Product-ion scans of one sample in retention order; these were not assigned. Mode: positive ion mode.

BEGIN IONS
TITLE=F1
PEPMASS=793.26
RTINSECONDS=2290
105.0341 7
120.0812 12
249.0662 16
368.1389 100
369.1427 41
END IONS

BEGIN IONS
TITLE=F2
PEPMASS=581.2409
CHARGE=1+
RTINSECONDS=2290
69.0707 7
120.0449 9
158.0602 9
249.0655 6
367.1073 7
368.1395 38
380.1038 11
381.0873 7
407.1391 8
435.1333 9
449.1507 100
450.1548 18
453.1461 7
503.1984 8
END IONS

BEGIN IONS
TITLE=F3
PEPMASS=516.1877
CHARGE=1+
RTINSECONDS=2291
173.0964 100
174.0995 6
191.1069 13
261.0396 6
343.1327 7
375.1229 39
387.1230 45
388.1265 6
393.1338 37
403.1184 48
404.1221 7
413.1023 6
431.1138 7
449.1244 10
END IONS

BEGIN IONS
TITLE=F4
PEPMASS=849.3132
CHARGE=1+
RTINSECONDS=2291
105.0340 5
175.1121 100
203.0342 9
275.0707 5
307.0967 21
331.1329 17
368.1396 22
393.1341 5
END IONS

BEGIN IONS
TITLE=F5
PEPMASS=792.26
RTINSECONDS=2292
105.0340 7
120.0812 10
249.0661 15
368.1384 100
369.1430 11
END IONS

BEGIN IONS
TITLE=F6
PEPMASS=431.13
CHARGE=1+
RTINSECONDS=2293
105.0340 100
249.0662 15
353.0921 15
380.1031 4
381.0867 11
END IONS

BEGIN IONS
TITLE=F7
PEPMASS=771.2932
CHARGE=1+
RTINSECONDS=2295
120.0448 67
239.0818 100
239.1181 26
240.0855 6
368.1396 20
369.1428 4
END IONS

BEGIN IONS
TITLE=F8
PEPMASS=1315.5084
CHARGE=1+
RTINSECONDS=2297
367.1071 7
368.1389 40
369.1429 10
380.1023 7
407.1405 10
435.1343 14
449.1505 100
450.1543 41
452.1375 14
453.1447 23
465.1453 9
503.1972 10
521.2076 17
522.2107 8
END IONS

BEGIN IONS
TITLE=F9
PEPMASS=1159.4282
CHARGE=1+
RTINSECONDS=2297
105.0340 6
120.0812 7
249.0661 13
288.1961 10
368.1380 100
369.1431 13
END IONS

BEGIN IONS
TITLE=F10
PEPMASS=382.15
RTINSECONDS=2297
105.0341 100
106.0374 5
134.0603 38
249.0663 88
250.0697 10
338.1292 5
351.1132 4
364.1081 11
382.1553 13
END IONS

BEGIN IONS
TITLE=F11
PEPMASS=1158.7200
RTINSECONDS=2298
105.0340 5
120.0812 6
249.0661 12
270.1855 6
288.1961 20
355.2013 5
368.1383 100
369.1430 4
373.2123 6
454.2712 4
472.2818 5
END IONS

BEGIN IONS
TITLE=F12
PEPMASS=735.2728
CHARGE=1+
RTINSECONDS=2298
120.0812 9
249.0661 13
368.1387 100
369.1428 13
END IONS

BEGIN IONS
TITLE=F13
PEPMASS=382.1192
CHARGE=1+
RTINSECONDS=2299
105.0340 100
134.0602 39
249.0660 90
250.0695 6
338.1286 5
351.1130 4
364.1079 11
382.1189 28
END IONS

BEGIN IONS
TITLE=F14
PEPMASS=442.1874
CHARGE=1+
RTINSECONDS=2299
175.1120 100
203.0341 11
253.0862 18
263.0706 10
265.0862 7
275.0705 6
281.0811 23
291.0655 9
293.0813 9
307.0967 14
309.0759 17
323.0914 6
331.1328 12
337.0708 9
END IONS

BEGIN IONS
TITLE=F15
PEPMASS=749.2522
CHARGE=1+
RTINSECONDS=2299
105.0340 35
120.0811 8
134.0602 8
249.0660 48
364.1079 4
368.1389 100
369.1425 10
382.1186 54
382.1550 11
383.1221 5
END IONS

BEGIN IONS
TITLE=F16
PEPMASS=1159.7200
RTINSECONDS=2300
105.0340 6
120.0811 6
249.0661 12
270.1854 8
288.1960 25
289.1995 6
355.2013 7
368.1380 100
369.1427 16
373.2122 7
387.2643 5
454.2711 5
472.2815 6
END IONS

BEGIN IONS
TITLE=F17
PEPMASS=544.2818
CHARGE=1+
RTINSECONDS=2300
120.0812 10
249.0663 16
368.1394 100
369.1429 16
END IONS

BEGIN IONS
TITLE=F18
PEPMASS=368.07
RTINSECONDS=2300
105.0339 14
120.0811 58
130.0654 5
234.0789 5
249.0660 100
250.0696 5
277.0847 14
323.1177 12
351.1125 16
END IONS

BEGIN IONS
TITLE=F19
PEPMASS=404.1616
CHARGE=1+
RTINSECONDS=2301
120.0447 75
146.0238 14
239.0816 100
240.0851 9
END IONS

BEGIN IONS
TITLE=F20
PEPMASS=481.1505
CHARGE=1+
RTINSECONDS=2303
173.0964 100
174.0997 7
375.1230 19
387.1232 11
393.1339 10
403.1184 9
END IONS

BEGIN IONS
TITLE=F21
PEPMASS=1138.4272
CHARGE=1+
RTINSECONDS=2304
120.0448 32
146.0239 7
239.0818 100
239.1180 8
240.0854 6
368.1391 24
369.1426 7
END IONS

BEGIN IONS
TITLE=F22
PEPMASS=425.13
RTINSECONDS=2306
105.0341 66
175.1121 100
176.1154 7
203.0342 8
275.0706 6
307.0969 13
319.1334 4
331.1329 10
END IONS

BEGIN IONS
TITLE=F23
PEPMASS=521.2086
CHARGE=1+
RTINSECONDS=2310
83.0499 5
170.0968 12
182.0970 5
184.1125 100
185.1159 8
210.0918 6
212.1074 71
213.1107 6
250.0867 5
407.1399 5
435.1349 4
END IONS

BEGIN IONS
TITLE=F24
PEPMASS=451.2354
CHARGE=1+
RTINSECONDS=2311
72.0816 16
120.0448 7
134.0967 100
135.1000 5
162.0916 6
163.0869 9
191.0818 18
END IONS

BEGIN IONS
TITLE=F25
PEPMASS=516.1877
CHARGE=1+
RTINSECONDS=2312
173.0963 100
174.0997 7
191.1069 21
261.0397 8
375.1228 13
387.1230 22
393.1336 18
403.1183 22
413.1026 4
421.1292 5
449.1243 6
END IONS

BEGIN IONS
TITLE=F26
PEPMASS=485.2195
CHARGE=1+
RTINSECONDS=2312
69.0707 18
184.1123 9
198.1282 8
244.0720 23
282.1243 6
353.1394 13
357.1346 92
358.1378 11
369.1347 8
381.1353 12
399.1458 100
400.1494 13
411.1455 5
425.1978 7
END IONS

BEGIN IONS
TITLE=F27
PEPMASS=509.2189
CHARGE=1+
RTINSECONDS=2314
69.0707 8
175.1121 100
176.1155 7
217.0499 10
251.0707 10
263.0709 14
279.0656 17
285.1127 12
291.0656 56
295.0972 12
319.1332 21
323.0915 17
347.1277 28
449.1507 15
END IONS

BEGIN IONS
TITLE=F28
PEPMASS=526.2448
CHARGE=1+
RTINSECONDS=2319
69.0707 9
175.1119 100
217.0498 10
251.0705 13
263.0704 11
279.0654 19
285.1122 17
291.0653 63
292.0687 7
295.0967 11
319.1329 28
323.0912 21
331.1328 8
347.1277 48
END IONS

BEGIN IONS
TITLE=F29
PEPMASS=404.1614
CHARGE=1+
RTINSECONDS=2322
120.0449 70
146.0240 14
175.1121 6
176.1155 6
239.0819 100
240.0855 8
END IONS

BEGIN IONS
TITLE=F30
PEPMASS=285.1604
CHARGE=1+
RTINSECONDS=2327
63.0005 4
69.0707 15
130.0655 8
158.0603 29
160.9767 5
170.0603 75
171.0635 6
198.1281 42
226.1229 100
227.1265 10
229.0976 4
END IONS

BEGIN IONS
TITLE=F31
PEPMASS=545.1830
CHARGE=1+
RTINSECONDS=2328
105.0340 11
120.0811 12
166.0865 8
249.0661 100
250.0696 11
352.1086 6
368.1392 4
380.1031 50
381.1066 8
END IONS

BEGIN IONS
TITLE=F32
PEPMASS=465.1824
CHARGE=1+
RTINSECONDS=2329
69.0707 5
105.0340 7
175.1119 4
194.0604 17
210.0763 100
225.0661 50
351.1129 9
375.1228 7
379.1081 10
END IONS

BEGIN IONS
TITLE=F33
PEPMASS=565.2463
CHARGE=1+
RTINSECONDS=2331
58.0660 100
69.0707 11
101.0715 19
105.0340 10
194.0604 69
208.0761 13
351.1129 37
363.1131 12
379.1080 60
380.1117 10
391.1077 9
396.1112 20
436.1436 7
465.1820 16
END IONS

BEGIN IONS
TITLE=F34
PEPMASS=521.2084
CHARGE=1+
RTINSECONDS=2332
170.0966 11
173.0965 7
184.1124 100
185.1159 7
208.0760 12
212.1073 62
213.1103 6
394.0956 7
395.1036 6
397.0830 11
407.1391 9
423.1349 7
434.1277 9
435.1342 7
END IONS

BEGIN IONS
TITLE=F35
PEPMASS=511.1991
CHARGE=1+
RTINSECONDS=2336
86.0972 9
105.0341 13
132.1024 5
210.0764 4
225.0663 5
249.0663 100
250.0698 7
264.0772 5
352.1080 6
380.1034 53
381.1065 7
END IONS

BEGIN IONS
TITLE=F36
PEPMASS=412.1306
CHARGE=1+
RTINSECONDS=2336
105.0340 56
249.0661 100
250.0695 9
352.1079 7
368.1393 8
380.1031 27
END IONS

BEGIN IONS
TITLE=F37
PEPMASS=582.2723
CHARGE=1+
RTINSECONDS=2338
58.0660 100
101.0715 26
173.0963 13
194.0603 68
208.0759 19
351.1125 32
363.1128 14
379.1078 73
396.1106 23
436.1421 13
437.1505 14
449.1504 16
465.1819 32
505.2125 13
END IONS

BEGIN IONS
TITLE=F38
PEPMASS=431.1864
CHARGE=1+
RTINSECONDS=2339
105.0340 100
106.0373 6
147.0442 15
198.1280 5
199.0757 6
227.0706 7
291.1380 5
319.1332 5
347.1275 5
353.0918 17
375.1228 46
376.1265 5
381.0871 13
END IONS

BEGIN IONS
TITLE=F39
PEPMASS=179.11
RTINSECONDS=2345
59.0500 100
60.0534 55
61.0543 6
179.1069 26
END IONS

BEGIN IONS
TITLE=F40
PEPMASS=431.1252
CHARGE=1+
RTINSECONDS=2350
105.0340 100
147.0443 7
152.0708 9
353.0917 16
375.1229 20
381.0871 13
END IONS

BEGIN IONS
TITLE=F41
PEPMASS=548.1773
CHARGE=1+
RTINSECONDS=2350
105.0340 16
155.0859 4
173.0963 32
191.1068 100
192.1101 8
END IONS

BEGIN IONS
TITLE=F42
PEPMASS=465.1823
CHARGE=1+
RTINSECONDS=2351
69.0707 13
194.0604 62
195.0636 4
206.0602 4
210.0764 100
225.0661 49
323.1186 5
351.1127 37
352.1153 7
363.1128 10
379.1078 34
380.1118 7
396.1111 11
465.1825 5
END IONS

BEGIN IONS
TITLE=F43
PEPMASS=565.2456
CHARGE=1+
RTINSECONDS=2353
58.0660 100
69.0706 11
101.0714 19
194.0602 69
208.0758 12
351.1125 38
363.1123 12
379.1076 67
380.1111 9
396.1106 20
397.1169 7
436.1419 8
437.1494 8
465.1817 16
END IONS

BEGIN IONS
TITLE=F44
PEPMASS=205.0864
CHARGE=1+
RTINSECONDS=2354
57.0708 7
149.0236 100
150.0269 4
150.0552 46
188.1073 44
END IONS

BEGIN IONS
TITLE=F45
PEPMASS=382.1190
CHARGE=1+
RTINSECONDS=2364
105.0340 100
106.0374 5
134.0603 39
249.0661 88
250.0697 9
338.1287 5
364.1080 11
382.1189 31
END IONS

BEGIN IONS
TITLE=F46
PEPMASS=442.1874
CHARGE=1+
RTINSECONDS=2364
175.1120 100
176.1154 7
203.0342 7
263.0706 5
275.0704 10
281.0812 4
307.0967 43
331.1328 34
332.1363 5
357.1120 5
375.1228 6
382.3223 19
389.1385 7
393.1335 5
END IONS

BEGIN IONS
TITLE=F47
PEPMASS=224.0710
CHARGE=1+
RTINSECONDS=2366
105.0340 11
146.0239 14
149.0236 31
150.0269 5
177.0549 4
224.0709 100
END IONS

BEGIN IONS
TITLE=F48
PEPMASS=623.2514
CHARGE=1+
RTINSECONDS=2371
97.0653 8
199.1307 34
366.1228 7
367.1075 8
380.1023 14
407.1396 9
434.1263 8
435.1346 15
449.1505 100
450.1541 20
452.1360 17
453.1454 13
463.1671 8
491.1621 8
END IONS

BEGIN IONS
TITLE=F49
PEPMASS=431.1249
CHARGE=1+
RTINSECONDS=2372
105.0340 100
106.0374 5
152.0708 9
353.0921 17
375.1226 6
381.0869 12
END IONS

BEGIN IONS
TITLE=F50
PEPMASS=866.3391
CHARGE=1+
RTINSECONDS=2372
175.1122 100
176.1155 5
203.0343 6
307.0969 19
331.1330 23
363.1595 9
365.1388 4
369.0973 6
389.1392 4
393.1340 13
END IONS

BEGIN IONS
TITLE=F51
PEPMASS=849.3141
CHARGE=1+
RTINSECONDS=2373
175.1121 100
176.1154 6
184.0737 15
203.0343 7
307.0969 20
331.1328 18
382.1190 4
393.1335 5
END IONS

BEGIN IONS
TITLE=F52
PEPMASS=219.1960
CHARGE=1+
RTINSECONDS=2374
57.0708 35
59.0501 38
71.0864 41
89.0604 100
107.0708 30
END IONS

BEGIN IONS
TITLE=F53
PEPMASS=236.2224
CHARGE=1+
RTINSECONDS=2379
57.0708 15
71.0863 30
89.0604 100
107.0708 66
END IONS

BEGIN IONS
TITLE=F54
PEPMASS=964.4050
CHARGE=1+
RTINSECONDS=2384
130.0654 46
170.0603 14
175.1119 39
208.0758 21
391.1443 12
409.1551 50
421.1552 26
436.1411 14
437.1509 65
449.1507 30
449.2245 12
477.2180 18
505.2130 100
506.2173 15
END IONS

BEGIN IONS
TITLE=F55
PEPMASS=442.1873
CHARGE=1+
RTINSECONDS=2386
175.1119 100
176.1152 8
203.0340 6
307.0967 14
331.1325 15
393.1336 5
END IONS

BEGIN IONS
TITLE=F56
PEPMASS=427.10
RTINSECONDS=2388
175.1120 100
176.1153 96
177.1186 10
203.0341 7
204.0375 7
264.0742 5
276.0740 9
280.1051 4
294.0843 4
307.0968 5
308.1002 18
320.1363 5
332.1361 14
END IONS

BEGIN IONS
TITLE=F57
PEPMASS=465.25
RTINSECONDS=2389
86.0971 16
134.0967 68
162.0915 5
163.0868 4
175.1120 100
191.0817 8
203.0341 6
210.0763 30
225.0661 15
275.0705 5
307.0966 13
331.1328 13
END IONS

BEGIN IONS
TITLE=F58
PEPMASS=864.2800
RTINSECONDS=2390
105.0340 69
134.0602 15
173.0963 7
175.1119 34
249.0661 60
338.1286 5
364.1078 10
382.1187 100
383.1222 8
END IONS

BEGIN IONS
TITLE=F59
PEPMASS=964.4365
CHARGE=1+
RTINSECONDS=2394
86.0971 11
134.0967 69
162.0917 4
175.1120 100
191.0818 6
281.1288 10
465.2509 7
END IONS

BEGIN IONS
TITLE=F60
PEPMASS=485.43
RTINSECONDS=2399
116.0710 6
175.1120 100
176.1153 81
177.1185 32
426.3584 6
485.4323 12
END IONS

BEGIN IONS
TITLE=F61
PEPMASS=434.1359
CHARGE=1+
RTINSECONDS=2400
78.0346 8
96.0450 7
105.0340 6
106.0293 100
120.0448 43
416.1249 14
434.1357 9
END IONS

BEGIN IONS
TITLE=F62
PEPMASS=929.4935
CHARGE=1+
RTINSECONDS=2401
86.0971 18
134.0967 100
162.0915 8
175.1122 8
191.0818 11
281.1289 10
END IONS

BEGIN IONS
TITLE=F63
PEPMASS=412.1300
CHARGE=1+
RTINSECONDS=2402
105.0339 42
249.0660 100
250.0697 8
352.1079 6
380.1028 26
END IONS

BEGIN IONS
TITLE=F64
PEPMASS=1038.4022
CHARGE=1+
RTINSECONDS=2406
134.0968 11
173.0965 10
175.1121 100
176.1154 5
435.1353 6
452.1380 8
453.1457 6
521.2079 5
END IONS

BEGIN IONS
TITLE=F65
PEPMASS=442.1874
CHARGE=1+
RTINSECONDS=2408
175.1120 100
176.1154 7
203.0342 7
275.0704 5
307.0967 16
331.1328 15
END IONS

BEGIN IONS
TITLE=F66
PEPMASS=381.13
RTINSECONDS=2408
105.0341 100
134.0604 36
147.0444 9
249.0663 93
313.0712 5
325.0709 29
338.1288 6
364.1083 13
END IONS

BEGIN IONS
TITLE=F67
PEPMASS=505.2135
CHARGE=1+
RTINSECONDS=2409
69.0707 31
170.0604 25
182.0970 28
208.0761 100
234.0917 33
341.0919 22
381.0873 26
391.1447 34
393.1239 23
419.1400 54
436.1429 71
437.1503 66
449.1506 18
505.2135 19
END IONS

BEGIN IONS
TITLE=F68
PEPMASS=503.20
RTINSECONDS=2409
175.1122 38
176.1155 32
182.0969 32
184.1126 11
194.0968 16
196.1125 20
208.0761 100
222.0918 30
224.1074 29
234.0917 42
250.0867 17
406.1317 12
407.1395 18
503.1981 15
END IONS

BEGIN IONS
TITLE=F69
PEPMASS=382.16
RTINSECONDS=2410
105.0340 100
106.0373 6
134.0603 38
147.0443 6
249.0661 85
250.0695 11
325.0706 13
326.0740 8
338.1287 4
351.1125 5
364.1080 12
382.1555 13
END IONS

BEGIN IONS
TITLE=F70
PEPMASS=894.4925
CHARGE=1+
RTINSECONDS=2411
134.0967 4
175.1122 5
210.0764 100
211.0798 4
225.0662 28
242.1026 17
249.0663 6
380.1036 8
END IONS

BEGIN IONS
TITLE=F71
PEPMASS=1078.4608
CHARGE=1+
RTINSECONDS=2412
208.0760 50
367.1078 39
371.1026 54
407.1393 43
419.1398 53
434.1270 39
435.1352 87
436.1420 47
437.1506 54
452.1380 100
453.1447 100
463.1659 40
505.2130 58
521.2084 60
END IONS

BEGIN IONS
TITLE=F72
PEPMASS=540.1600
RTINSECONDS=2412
69.0707 8
83.0499 5
155.0856 16
173.0963 100
174.0996 19
184.1124 8
208.0759 13
212.1071 5
371.1027 11
419.1398 7
435.1344 5
436.1416 11
437.1505 8
505.2131 5
END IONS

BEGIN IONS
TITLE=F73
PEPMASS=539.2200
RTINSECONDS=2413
69.0707 6
83.0499 4
155.0858 18
173.0965 100
174.0997 9
184.1125 8
208.0761 9
371.1029 11
407.1394 5
419.1404 5
423.1349 5
435.1349 6
436.1424 5
437.1508 6
END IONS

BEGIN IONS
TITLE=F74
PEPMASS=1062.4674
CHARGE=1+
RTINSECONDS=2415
170.0603 10
208.0760 68
379.1076 10
391.1445 13
393.1239 15
409.1559 16
419.1399 37
431.1401 10
436.1429 56
437.1503 76
449.1506 33
487.2025 11
505.2131 100
506.2166 14
END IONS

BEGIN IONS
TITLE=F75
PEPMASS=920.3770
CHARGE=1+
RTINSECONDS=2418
208.0759 82
325.0709 30
381.1336 21
391.1444 12
393.1237 17
409.1552 19
419.1395 36
431.1401 14
436.1425 54
437.1501 86
449.1503 33
487.2027 11
505.2131 100
506.2160 16
END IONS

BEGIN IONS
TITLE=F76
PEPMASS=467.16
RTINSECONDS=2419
86.0972 31
134.0967 100
135.1000 55
156.0446 32
175.1121 24
191.0818 11
210.0764 66
211.0800 14
222.0917 30
225.0662 37
226.0696 11
371.1028 13
379.1442 15
407.1397 15
END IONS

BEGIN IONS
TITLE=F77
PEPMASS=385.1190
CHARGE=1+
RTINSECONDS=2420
105.0341 100
106.0374 6
175.1121 35
249.0663 6
353.0922 12
END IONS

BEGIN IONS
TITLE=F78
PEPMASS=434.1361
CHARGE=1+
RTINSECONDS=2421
78.0346 8
96.0450 7
106.0292 100
120.0448 40
416.1249 13
434.1355 9
END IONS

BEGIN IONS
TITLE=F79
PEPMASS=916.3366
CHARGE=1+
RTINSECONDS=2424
69.0707 18
170.0602 20
182.0967 18
208.0760 100
234.0916 23
381.0869 22
391.1443 30
393.1236 22
409.1556 26
419.1397 67
436.1427 90
437.1501 83
449.1502 35
505.2129 58
END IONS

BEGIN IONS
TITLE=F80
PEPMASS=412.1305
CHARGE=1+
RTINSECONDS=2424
105.0340 14
249.0661 100
250.0696 10
352.1079 6
380.1031 27
381.1067 5
END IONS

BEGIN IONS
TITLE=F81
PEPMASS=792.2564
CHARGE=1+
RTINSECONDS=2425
105.0340 19
249.0662 76
250.0697 5
325.0704 7
352.1080 6
380.1031 100
381.1062 9
382.1189 7
END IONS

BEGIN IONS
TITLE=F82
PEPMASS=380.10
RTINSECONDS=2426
121.0652 6
147.0442 29
149.0235 6
177.0184 7
249.0661 13
269.0811 4
325.0708 100
END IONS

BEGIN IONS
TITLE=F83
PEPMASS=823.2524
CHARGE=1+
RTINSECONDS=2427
105.0340 14
249.0662 77
352.1079 7
380.1031 100
381.1069 7
END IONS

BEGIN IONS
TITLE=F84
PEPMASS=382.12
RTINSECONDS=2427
105.0340 48
121.0652 9
134.0602 19
147.0442 41
148.0473 7
149.0236 8
177.0184 7
249.0661 46
250.0694 5
325.0705 100
326.0739 41
351.1126 7
364.1078 5
382.1179 12
END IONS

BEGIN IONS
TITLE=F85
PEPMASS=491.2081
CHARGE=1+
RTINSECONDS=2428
175.1120 100
176.1153 7
285.1128 5
291.0655 13
295.0968 4
307.0968 6
319.1330 5
323.0915 5
331.1328 6
347.1277 13
END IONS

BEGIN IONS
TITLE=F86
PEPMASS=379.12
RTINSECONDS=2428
149.0237 11
177.0186 8
249.0663 100
267.1384 4
295.1335 7
352.1086 5
END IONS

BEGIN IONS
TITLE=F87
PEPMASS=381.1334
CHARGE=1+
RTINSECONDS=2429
69.0707 4
105.0340 9
121.0652 7
147.0443 32
149.0236 6
177.0185 7
249.0662 13
269.0812 5
325.0707 100
326.0742 11
381.1335 7
END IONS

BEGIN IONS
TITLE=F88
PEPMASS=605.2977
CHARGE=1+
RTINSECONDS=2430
59.0501 55
101.0968 18
105.0341 8
159.1384 4
177.1489 21
249.0664 35
380.1034 100
381.1070 14
412.1303 8
END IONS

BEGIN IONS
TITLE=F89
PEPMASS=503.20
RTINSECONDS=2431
175.1121 12
176.1155 12
182.0970 44
184.1126 15
194.0967 22
196.1125 26
208.0762 100
222.0920 31
224.1076 41
234.0918 40
250.0866 16
252.1027 12
407.1394 17
503.1982 14
END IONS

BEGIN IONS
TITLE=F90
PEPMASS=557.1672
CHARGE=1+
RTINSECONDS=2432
155.0857 11
173.0964 100
174.0997 7
191.1069 72
192.1104 5
325.0704 10
END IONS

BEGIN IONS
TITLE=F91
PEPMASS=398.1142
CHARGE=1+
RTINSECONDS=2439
105.0339 100
106.0373 5
120.0447 10
147.0442 8
249.0658 23
325.0703 29
341.0655 8
342.9458 6
353.0916 10
380.1031 4
381.1322 8
END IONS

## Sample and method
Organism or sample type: Aspergillus terreus
Instrument: Q Exactive
Dataset: FAC-MS A terreus
Keywords: FAC-MS
Repository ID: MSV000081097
